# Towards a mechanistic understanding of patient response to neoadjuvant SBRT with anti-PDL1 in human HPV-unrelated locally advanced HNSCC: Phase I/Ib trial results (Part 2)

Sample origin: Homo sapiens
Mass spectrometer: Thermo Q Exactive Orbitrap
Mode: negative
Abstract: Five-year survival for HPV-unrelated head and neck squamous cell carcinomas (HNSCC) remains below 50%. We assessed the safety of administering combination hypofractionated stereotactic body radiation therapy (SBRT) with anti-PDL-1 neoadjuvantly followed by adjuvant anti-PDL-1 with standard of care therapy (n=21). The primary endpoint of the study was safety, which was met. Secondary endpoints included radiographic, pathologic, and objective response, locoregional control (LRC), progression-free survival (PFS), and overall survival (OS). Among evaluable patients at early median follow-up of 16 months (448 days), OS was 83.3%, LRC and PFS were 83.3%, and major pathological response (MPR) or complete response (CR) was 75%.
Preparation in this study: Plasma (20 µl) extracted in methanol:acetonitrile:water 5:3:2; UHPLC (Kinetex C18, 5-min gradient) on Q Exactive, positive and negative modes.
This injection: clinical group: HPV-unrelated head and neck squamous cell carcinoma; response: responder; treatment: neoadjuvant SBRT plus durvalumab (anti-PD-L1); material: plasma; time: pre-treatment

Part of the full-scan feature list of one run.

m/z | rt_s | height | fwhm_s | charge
426.982 | 43 | 1.3e6 | 4 | 1
494.970 | 43 | 1.0e6 | 3 | 1
480.954 | 43 | 9.9e5 | 4 | 1
508.985 | 43 | 7.6e5 | 3 | 1
562.957 | 43 | 6.1e5 | 4 | 1
576.973 | 43 | 5.5e5 | 3 | 1
523.001 | 43 | 4.8e5 | 3 | 1
644.960 | 43 | 4.1e5 | 3 | 1
630.945 | 43 | 4.0e5 | 4 | 1
590.989 | 43 | 3.6e5 | 3 | -
658.976 | 43 | 2.9e5 | 3 | 1
145.097 | 43 | 2.4e5 | 9 | -
388.922 | 43 | 2.1e5 | 5 | -
97.039 | 44 | 2.3e5 | 11 | -
548.941 | 44 | 5.4e5 | 4 | 1
248.960 | 45 | 3.5e6 | 6 | 1
316.948 | 45 | 2.6e6 | 5 | 1
330.964 | 45 | 2.5e6 | 5 | 1
180.972 | 45 | 2.0e6 | 6 | 1
398.951 | 45 | 1.4e6 | 5 | 1
384.935 | 45 | 1.2e6 | 4 | 1
466.938 | 45 | 1.0e6 | 4 | 1
452.923 | 45 | 7.7e5 | 3 | 1
534.926 | 45 | 6.2e5 | 4 | 1
520.910 | 45 | 4.7e5 | 3 | 1
616.929 | 45 | 4.3e5 | 4 | -
602.914 | 45 | 4.1e5 | 3 | -
588.898 | 45 | 2.6e5 | 3 | 1
684.917 | 45 | 2.2e5 | 4 | 1
670.901 | 45 | 2.1e5 | 3 | 1
238.931 | 45 | 3.2e5 | 6 | -
438.945 | 46 | 2.4e5 | 3 | -
356.941 | 47 | 4.5e5 | 2 | -
370.958 | 47 | 4.2e5 | 4 | 1
490.900 | 47 | 2.9e5 | 2 | 1
424.928 | 47 | 2.5e5 | 2 | -
558.887 | 47 | 2.2e5 | 2 | -
288.953 | 47 | 7.9e5 | 3 | 1
220.965 | 47 | 5.3e5 | 3 | -
354.925 | 47 | 4.2e5 | 2 | -
302.969 | 47 | 3.8e5 | 3 | 1
422.912 | 47 | 3.1e5 | 3 | -
339.067 | 47 | 2.3e5 | 2 | -
203.092 | 47 | 7.8e6 | 3 | 1
271.080 | 47 | 1.0e6 | 2 | 1
286.937 | 47 | 5.7e5 | 3 | -
83.049 | 47 | 4.4e5 | 3 | 1
187.097 | 47 | 3.6e5 | 2 | 1
218.949 | 48 | 1.1e6 | 4 | 1
99.005 | 48 | 4.5e5 | 5 | -
326.930 | 48 | 2.3e5 | 3 | -
84.989 | 48 | 8.7e5 | 6 | -
152.977 | 48 | 6.3e5 | 5 | -
258.942 | 48 | 4.1e5 | 3 | -
190.954 | 49 | 6.2e5 | 4 | 1
162.959 | 50 | 3.8e5 | 5 | -
100.998 | 50 | 3.1e5 | 11 | -
228.931 | 50 | 2.4e5 | 4 | -
180.066 | 52 | 3.8e5 | 3 | 1
130.086 | 53 | 2.0e6 | 3 | 1
134.893 | 54 | 6.3e5 | 10 | -
696.745 | 55 | 3.0e5 | 9 | 1
634.744 | 55 | 2.3e5 | 10 | 1
172.993 | 60 | 2.5e5 | 13 | 1
94.979 | 60 | 2.5e5 | 36 | -
158.977 | 60 | 3.4e5 | 20 | 1
75.007 | 60 | 2.7e5 | 54 | -
568.772 | 62 | 2.4e6 | 5 | 1
680.750 | 62 | 7.1e5 | 5 | 1
526.762 | 62 | 6.8e5 | 5 | 1
312.948 | 62 | 3.4e5 | 4 | 1
458.871 | 62 | 3.0e5 | 5 | 1
126.904 | 62 | 3.2e7 | 6 | -
440.860 | 62 | 2.4e6 | 5 | 1
380.714 | 62 | 1.0e6 | 5 | -
398.849 | 62 | 6.5e5 | 5 | 1
146.960 | 68 | 6.2e5 | 45 | 1
134.893 | 73 | 5.6e5 | 39 | -
129.054 | 75 | 4.6e5 | 17 | 1
203.092 | 80 | 3.0e6 | 11 | 1
164.071 | 80 | 5.7e5 | 17 | -
115.050 | 94 | 3.1e5 | 38 | 1
298.807 | 94 | 2.4e5 | 54 | -
85.003 | 96 | 2.4e5 | 49 | 1
112.984 | 100 | 1.1e6 | 13 | -
98.023 | 100 | 3.2e5 | 50 | 1
113.034 | 100 | 3.0e5 | 43 | -
103.013 | 103 | 1.2e6 | 45 | -
121.028 | 104 | 8.8e5 | 3 | 1
109.039 | 104 | 4.2e5 | 17 | -
82.028 | 104 | 2.8e5 | 25 | -
187.097 | 104 | 2.6e5 | 2 | 1
263.104 | 104 | 2.0e5 | 2 | -
331.140 | 104 | 8.5e6 | 1 | 1
203.082 | 104 | 8.0e6 | 1 | 1
172.990 | 104 | 1.2e6 | 1 | 1
165.065 | 104 | 3.2e5 | 2 | 2
217.107 | 104 | 2.9e5 | 1 | -
759.368 | 104 | 2.7e5 | 1 | 1
271.070 | 104 | 2.7e5 | 1 | -
257.139 | 104 | 2.2e5 | 3 | 1
231.123 | 104 | 1.1e8 | 2 | 1
299.111 | 104 | 1.7e6 | 2 | 1
463.255 | 104 | 1.6e6 | 1 | 1
212.002 | 104 | 1.4e6 | 1 | 1
261.134 | 104 | 8.8e5 | 3 | 1
83.049 | 104 | 8.5e5 | 1 | -
179.056 | 104 | 8.4e5 | 2 | -
267.100 | 104 | 7.5e5 | 1 | -
485.236 | 104 | 5.6e5 | 1 | -
289.082 | 104 | 3.0e5 | 1 | -
91.029 | 104 | 2.3e5 | 15 | 1
269.097 | 104 | 2.1e5 | 1 | -
359.171 | 105 | 2.8e6 | 1 | 1
185.000 | 105 | 7.8e5 | 1 | -
126.994 | 105 | 6.5e5 | 1 | -
215.128 | 105 | 6.4e5 | 2 | 1
142.065 | 105 | 6.3e5 | 1 | -
312.823 | 105 | 5.4e5 | 54 | 1
186.055 | 105 | 4.3e5 | 2 | -
256.155 | 105 | 4.2e5 | 1 | -
173.117 | 105 | 4.2e5 | 2 | -
188.951 | 105 | 3.1e5 | 1 | -
178.066 | 105 | 2.5e5 | 1 | -
539.249 | 105 | 2.3e5 | 1 | -
150.055 | 105 | 1.5e6 | 2 | 1
309.101 | 105 | 6.6e5 | 2 | 1
263.628 | 105 | 3.9e5 | 1 | -
254.623 | 105 | 2.4e5 | 1 | 2
124.050 | 105 | 2.2e5 | 21 | -
187.006 | 105 | 3.6e7 | 2 | 1
116.927 | 105 | 1.3e6 | 73 | -
168.988 | 105 | 1.1e6 | 1 | -
157.086 | 105 | 9.2e5 | 2 | 1
212.979 | 105 | 4.8e5 | 1 | -
107.048 | 105 | 3.1e5 | 1 | -
270.171 | 105 | 2.9e5 | 1 | -
206.942 | 105 | 2.8e5 | 13 | -
185.074 | 105 | 2.4e5 | 1 | -
188.006 | 105 | 2.0e5 | 1 | -
146.960 | 106 | 3.8e5 | 2 | -
174.955 | 106 | 3.0e6 | 2 | 1
199.006 | 106 | 1.5e6 | 1 | -
188.971 | 106 | 1.3e6 | 2 | 1
202.987 | 106 | 4.4e5 | 6 | 1
289.165 | 106 | 3.7e5 | 2 | -
255.630 | 106 | 2.3e5 | 1 | -
361.082 | 106 | 7.8e5 | 3 | 1
203.128 | 106 | 7.4e5 | 2 | 1
231.123 | 107 | 2.7e8 | 2 | 1
463.255 | 107 | 6.0e6 | 2 | 1
83.049 | 107 | 2.2e6 | 1 | 1
471.208 | 107 | 1.6e6 | 2 | 1
267.100 | 107 | 1.5e6 | 2 | 1
485.236 | 107 | 1.5e6 | 2 | 1
71.048 | 107 | 6.9e5 | 1 | -
171.102 | 107 | 6.4e5 | 9 | 1
733.332 | 107 | 5.3e5 | 2 | 1
81.033 | 107 | 4.9e5 | 2 | -
127.039 | 107 | 4.0e5 | 2 | -
547.207 | 107 | 3.3e5 | 2 | 1
289.082 | 107 | 3.3e5 | 2 | 1
331.049 | 107 | 2.2e5 | 2 | -
464.301 | 107 | 2.1e5 | 2 | 1
243.123 | 108 | 5.7e5 | 2 | 1
159.102 | 108 | 4.8e5 | 2 | 1
246.950 | 108 | 4.7e5 | 2 | -
221.081 | 108 | 3.1e5 | 2 | -
448.307 | 108 | 2.4e5 | 1 | -
300.114 | 108 | 2.3e5 | 3 | -
201.112 | 108 | 2.2e5 | 2 | -
275.054 | 108 | 8.1e5 | 5 | 1
299.044 | 108 | 5.8e5 | 3 | -
214.144 | 108 | 4.4e5 | 2 | 1
287.080 | 108 | 3.2e5 | 4 | 1
248.080 | 108 | 2.7e5 | 1 | -
185.117 | 108 | 6.8e5 | 1 | 1
367.158 | 109 | 1.2e6 | 1 | 1
179.081 | 109 | 8.9e5 | 3 | 2
173.117 | 109 | 5.5e5 | 5 | 1
359.171 | 109 | 2.4e7 | 3 | 1
239.077 | 109 | 5.1e6 | 4 | 1
285.083 | 109 | 5.0e6 | 4 | 1
299.099 | 109 | 8.9e5 | 5 | -
381.153 | 109 | 6.4e5 | 3 | 1
369.174 | 109 | 4.1e5 | 2 | 1
240.077 | 109 | 3.4e5 | 4 | 1
343.213 | 109 | 3.0e5 | 3 | 1
197.807 | 109 | 2.1e5 | 2 | -
245.139 | 110 | 1.2e6 | 2 | 1
239.092 | 110 | 5.1e6 | 2 | 1
448.307 | 110 | 1.4e6 | 2 | 1
228.160 | 110 | 7.7e5 | 2 | 1
195.102 | 110 | 3.4e5 | 2 | 1
188.071 | 110 | 2.3e5 | 2 | -
389.182 | 111 | 4.1e6 | 2 | 1
540.330 | 112 | 5.1e5 | 4 | 1
182.988 | 112 | 1.1e6 | 2 | -
229.144 | 112 | 3.9e5 | 4 | 1
241.144 | 112 | 2.4e5 | 5 | 1
